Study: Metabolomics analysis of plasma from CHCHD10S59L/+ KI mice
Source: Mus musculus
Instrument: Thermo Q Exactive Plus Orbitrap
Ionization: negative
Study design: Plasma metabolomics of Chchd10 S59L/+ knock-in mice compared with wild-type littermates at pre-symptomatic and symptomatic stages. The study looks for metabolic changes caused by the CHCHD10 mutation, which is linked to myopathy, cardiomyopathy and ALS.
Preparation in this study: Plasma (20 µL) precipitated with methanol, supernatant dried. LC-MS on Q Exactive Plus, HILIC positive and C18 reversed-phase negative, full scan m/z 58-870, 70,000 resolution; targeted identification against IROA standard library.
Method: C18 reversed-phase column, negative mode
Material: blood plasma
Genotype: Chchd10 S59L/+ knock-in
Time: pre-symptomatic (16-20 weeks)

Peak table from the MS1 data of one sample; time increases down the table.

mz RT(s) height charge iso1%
592.838 40 9.5e5 - -
524.850 40 8.2e5 - -
660.824 40 6.7e5 - -
644.849 40 6.0e5 - -
560.886 40 5.4e5 - -
411.882 40 4.0e5 - -
712.837 40 4.0e5 - -
184.915 40 3.8e5 - -
608.812 40 3.6e5 - -
420.842 40 2.9e5 - -
102.956 40 2.5e5 - -
540.825 40 2.4e5 - -
297.901 40 1.8e5 - -
246.936 40 1.7e5 - -
430.929 41 6.8e5 1 22
371.902 41 6.4e5 - -
728.812 41 5.1e5 - -
744.785 41 4.0e5 - -
676.799 41 3.9e5 - -
498.917 41 3.4e5 - -
455.863 41 2.7e5 - -
796.798 41 2.6e5 - -
812.771 41 2.5e5 - -
328.904 41 2.3e5 - -
439.889 41 2.1e5 - -
760.760 41 2.0e5 - -
594.834 41 2.0e5 - -
692.773 41 1.6e5 - -
449.850 41 1.5e5 - -
582.879 41 6.8e5 1 19
818.791 41 4.7e5 1 25
734.829 41 4.6e5 1 23
650.867 41 3.4e5 1 20
412.865 41 3.4e5 - -
718.854 41 2.2e5 - -
381.863 41 2.1e5 - -
802.816 41 2.0e5 - -
566.904 41 1.9e5 - -
668.839 41 1.7e5 - -
750.804 41 7.1e5 1 27
387.876 41 4.3e5 - -
312.926 41 3.9e5 - -
311.929 41 2.3e5 - -
244.938 41 2.3e5 - -
666.842 42 8.5e5 - -
766.778 42 7.9e5 1 23
672.860 42 5.0e5 - -
834.766 42 4.7e5 1 30
824.809 42 2.7e5 - -
700.788 42 2.7e5 - -
588.898 42 2.6e5 - -
471.837 42 2.0e5 - -
547.844 42 1.7e5 - -
803.781 42 1.6e5 - -
398.886 42 1.4e5 - -
698.791 42 9.1e5 - -
630.803 42 8.9e5 - -
740.848 42 2.0e5 - -
837.772 42 1.8e5 1 67
344.878 42 1.5e5 - -
806.788 42 2.2e5 - -
730.739 42 2.2e5 - -
735.794 42 2.2e5 1 54
716.763 42 2.1e5 1 56
743.781 42 2.1e5 - -
727.807 42 1.7e5 - -
846.762 42 1.5e5 - -
562.815 42 8.2e5 1 13
756.822 42 6.1e5 1 20
520.911 42 5.1e5 - -
850.739 42 3.3e5 - -
578.789 42 3.0e5 - -
768.776 42 2.6e5 - -
845.761 42 1.7e5 - -
842.785 42 1.5e5 - -
258.918 43 7.8e5 - -
714.765 43 6.0e5 - -
396.887 43 5.5e5 - -
782.753 43 5.4e5 - -
632.801 43 3.3e5 - -
798.726 43 2.9e5 - -
769.786 43 2.6e5 1 52
537.888 43 2.6e5 - -
385.939 43 2.4e5 - -
811.767 43 2.3e5 - -
648.775 43 1.9e5 - -
800.725 43 1.5e5 - -
494.828 43 5.7e5 - -
774.795 43 3.8e5 - -
814.776 43 3.3e5 - -
866.712 43 2.7e5 - -
785.759 43 2.6e5 - -
751.767 43 2.0e5 - -
112.952 43 1.8e5 - -
828.744 43 1.7e5 - -
662.751 43 1.4e5 - -
548.839 43 3.0e5 - -
819.755 43 2.5e5 - -
793.747 43 2.0e5 - -
852.738 43 1.8e5 - -
646.777 43 5.3e5 - -
784.751 43 2.3e5 - -
783.754 43 1.6e5 - -
835.729 43 1.5e5 - -
426.841 44 2.9e5 - -
759.755 44 2.4e5 - -
778.773 44 2.1e5 - -
868.712 44 1.5e5 1 84
342.879 44 3.8e5 - -
773.798 44 3.4e5 - -
853.747 44 2.4e5 - -
777.774 44 2.1e5 - -
861.735 44 1.8e5 - -
403.850 44 1.7e5 - -
786.758 44 1.5e5 - -
398.886 44 1.5e5 - -
848.770 44 2.0e5 - -
496.827 44 1.8e5 - -
802.732 44 1.6e5 - -
655.797 44 2.8e5 - -
730.814 44 2.1e5 - -
827.741 44 1.7e5 - -
754.774 45 6.6e5 1 50
840.783 45 6.5e5 1 23
771.749 45 6.2e5 1 32
746.789 45 4.2e5 - -
470.895 45 4.1e5 - -
690.834 45 2.8e5 - -
157.011 45 1.9e5 - -
554.857 45 1.0e6 - -
737.758 45 8.1e5 - -
712.795 45 4.3e5 - -
865.744 45 3.4e5 - -
794.711 45 2.1e5 - -
840.238 45 1.7e5 2 153
401.913 45 8.0e5 - -
778.737 45 5.5e5 - -
823.763 45 4.1e5 1 37
672.766 45 3.8e5 - -
520.816 45 3.1e5 - -
702.762 45 2.3e5 - -
763.264 45 2.3e5 1 74
686.788 45 2.2e5 - -
755.276 45 2.1e5 - -
769.707 45 1.8e5 - -
198.951 45 1.6e5 - -
452.828 45 1.6e5 - -
605.876 45 1.5e5 - -
821.719 46 7.9e5 - -
181.976 46 6.4e5 - -
813.730 46 6.4e5 - -
830.750 46 5.6e5 - -
831.750 46 4.8e5 1 40
729.769 46 4.5e5 1 37
747.787 46 3.2e5 - -
656.792 46 3.1e5 - -
847.227 46 3.1e5 2 166
854.665 46 2.5e5 - -
738.257 46 2.0e5 - -
710.750 46 1.9e5 1 70
865.246 46 1.9e5 1 60
367.871 46 1.9e5 - -
368.866 46 1.8e5 - -
687.787 46 1.8e5 - -
746.743 46 1.8e5 - -
756.277 46 1.6e5 2 124
453.928 46 1.5e5 - -
762.763 46 7.1e5 - -
770.749 46 6.9e5 - -
402.907 46 6.6e5 - -
846.724 46 6.5e5 1 79
839.736 46 6.4e5 - -
838.736 46 5.2e5 - -
548.767 46 4.2e5 - -
822.763 46 4.2e5 - -
864.744 46 4.0e5 - -
744.744 46 3.7e5 - -
829.704 46 3.5e5 - -
828.704 46 3.3e5 - -
182.977 46 3.2e5 - -
784.678 46 2.9e5 - -
84.989 46 2.6e5 - -
805.245 46 2.6e5 - -
738.802 46 2.5e5 - -
797.258 46 2.3e5 - -
689.837 46 2.1e5 - -
798.258 46 2.0e5 2 112
670.813 46 1.8e5 - -
721.284 46 1.7e5 - -
813.232 46 1.7e5 - -
686.741 46 9.6e5 - -
796.756 46 7.8e5 1 64
763.762 46 5.7e5 1 30
728.770 46 5.6e5 - -
700.717 46 4.9e5 - -
780.782 46 4.2e5 1 64
466.804 46 2.9e5 - -
504.843 46 2.6e5 - -
814.232 46 2.5e5 2 115
795.710 46 2.4e5 - -
703.762 46 2.0e5 - -
436.854 46 1.9e5 - -
815.278 46 1.7e5 - -
780.238 46 1.7e5 2 135
729.271 46 1.6e5 1 73
464.805 46 7.2e5 - -
812.731 46 6.6e5 - -
770.704 46 5.1e5 - -
854.711 46 4.7e5 - -
786.724 46 4.3e5 - -
852.666 46 4.2e5 - -
588.804 46 4.1e5 - -
858.757 46 3.8e5 - -
863.698 46 3.7e5 1 54
787.724 46 3.6e5 - -
862.697 46 3.5e5 - -
702.715 46 3.2e5 - -
745.743 46 3.1e5 - -
839.239 46 2.4e5 - -
572.831 46 2.2e5 - -
632.729 46 2.2e5 - -
772.250 46 2.1e5 - -
550.766 46 2.0e5 - -
487.873 46 2.0e5 - -
639.822 46 2.0e5 - -
840.690 46 2.0e5 - -
640.819 46 1.7e5 - -
855.711 47 6.0e5 - -
779.736 47 4.2e5 1 55
241.092 47 3.6e5 - -
604.778 47 3.4e5 - -
724.781 47 2.5e5 - -
756.727 47 2.3e5 - -
688.740 47 2.2e5 - -
808.741 47 2.2e5 - -
694.776 47 2.2e5 - -
739.801 47 2.1e5 - -
145.097 47 1.5e5 - -
792.768 47 1.5e5 - -
173.104 47 6.5e5 - -
283.910 47 1.8e5 - -
187.996 47 3.0e5 - -
700.845 47 2.2e5 - -
323.972 47 2.1e5 - -
240.010 47 1.8e5 - -
475.921 47 1.8e5 - -
307.977 47 1.6e5 - -
391.960 47 1.5e5 - -
448.960 48 1.0e6 - -
154.061 48 8.7e5 1 9
532.921 48 7.0e5 - -
156.027 48 6.7e5 - -
199.033 48 4.9e5 - -
511.867 48 4.9e5 - -
684.871 48 4.8e5 - -
479.919 48 4.2e5 - -
752.858 48 4.1e5 - -
222.049 48 4.0e5 - -
652.924 48 3.8e5 - -
568.961 48 3.5e5 - -
595.829 48 3.4e5 - -
731.804 48 2.7e5 - -
547.907 48 2.6e5 - -
548.896 48 2.5e5 - -
815.774 48 2.4e5 - -
581.853 48 2.4e5 - -
715.830 48 2.3e5 - -
407.933 48 2.1e5 - -
804.872 48 2.1e5 - -
768.833 48 2.0e5 - -
799.792 48 1.8e5 - -
602.908 48 1.7e5 - -
361.916 48 1.7e5 - -
450.959 48 1.6e5 - -
686.870 48 1.6e5 - -
699.856 48 1.5e5 - -
343.944 48 1.0e6 - -
349.025 48 1.0e6 - -
432.986 48 9.2e5 1 12
380.973 48 8.4e5 - -
411.932 48 8.3e5 - -
427.905 48 8.0e5 - -
297.011 48 6.9e5 - -
579.855 48 5.3e5 - -
259.983 48 5.1e5 - -
275.957 48 4.9e5 - -
337.988 48 4.4e5 - -
464.934 48 4.3e5 - -
417.012 48 4.0e5 - -
563.880 48 3.6e5 - -
616.883 48 3.6e5 - -
647.843 48 3.5e5 - -
405.975 48 3.3e5 - -
663.817 48 3.0e5 - -
736.885 48 2.8e5 - -
573.898 48 2.5e5 - -
631.869 48 2.3e5 - -
375.965 48 2.3e5 - -
720.911 48 2.1e5 - -
308.033 48 2.0e5 - -
836.820 48 2.0e5 - -
641.886 48 1.7e5 - -
534.920 48 1.6e5 - -
239.065 48 1.6e5 - -
618.882 48 1.5e5 - -
679.791 48 1.5e5 - -
783.817 48 1.5e5 - -
709.874 48 1.4e5 - -
202.012 48 9.3e5 - -
359.918 48 7.4e5 - -
327.970 48 6.4e5 - -
495.893 48 5.3e5 - -
254.026 48 4.2e5 - -
421.949 48 3.6e5 - -
443.880 48 3.6e5 - -
395.958 48 3.3e5 - -
353.962 48 3.1e5 - -
396.946 48 2.8e5 - -
312.985 48 2.4e5 - -
473.963 48 2.3e5 - -
270.000 48 2.2e5 - -
286.103 48 2.1e5 - -
557.924 48 2.0e5 - -
505.910 48 1.9e5 - -
146.058 48 1.9e5 - -
390.001 48 1.8e5 - -
527.841 48 1.7e5 - -
463.945 48 1.6e5 - -
593.886 48 1.5e5 - -
322.014 48 3.9e5 - -
489.937 48 2.7e5 - -
292.059 48 2.2e5 - -
557.846 48 2.0e5 - -
437.923 48 1.8e5 - -
375.892 48 1.6e5 - -
309.024 49 1.0e6 - -
242.075 49 8.9e5 - -
373.949 49 5.6e5 - -
457.911 49 4.0e5 - -
473.884 49 3.2e5 - -
441.936 49 3.1e5 - -
525.898 49 2.6e5 - -
258.050 49 2.5e5 - -
506.811 49 2.2e5 - -
168.027 49 2.1e5 - -
609.859 49 1.9e5 - -
326.038 49 1.7e5 - -
319.977 49 1.7e5 - -
394.025 49 1.7e5 - -
271.004 49 1.5e5 - -
489.858 49 1.4e5 - -
78.958 49 5.4e5 - -
541.872 49 2.9e5 - -
236.015 49 2.3e5 - -
392.985 49 2.3e5 - -
377.011 49 1.5e5 - -
625.833 49 1.5e5 - -
376.999 49 2.8e5 - -
359.120 49 9.0e5 1 17
289.987 49 7.8e5 - -
214.023 49 6.5e5 - -
338.888 49 6.2e5 - -
266.037 49 3.4e5 - -
365.973 49 3.4e5 - -
406.876 49 3.3e5 - -
349.999 49 3.1e5 - -
370.089 49 2.9e5 - -
433.961 49 2.5e5 - -
322.914 49 2.4e5 - -
357.975 49 2.4e5 - -
417.986 49 2.3e5 - -
490.837 49 2.2e5 - -
444.986 49 2.2e5 - -
334.025 49 2.1e5 - -
316.906 49 1.8e5 - -
361.024 49 1.8e5 - -
509.924 49 1.4e5 - -
270.901 50 9.6e5 - -
241.023 50 8.4e5 - -
254.927 50 7.4e5 - -
286.875 50 5.8e5 - -
389.923 50 5.4e5 - -
405.897 50 3.6e5 - -
422.850 50 3.4e5 - -
268.104 50 2.9e5 - -
293.037 50 2.8e5 - -
282.011 50 2.8e5 - -
370.836 50 2.7e5 - -
79.956 50 2.4e5 - -
73.028 50 2.3e5 - -
186.938 50 2.2e5 - -
386.063 50 2.1e5 - -
392.973 50 2.0e5 - -
239.972 50 1.7e5 - -
112.050 50 1.6e5 - -
95.013 50 8.7e5 - -
125.023 50 8.6e5 - -
177.040 50 7.4e5 - -
354.862 50 6.7e5 - -
131.045 50 6.3e5 - -
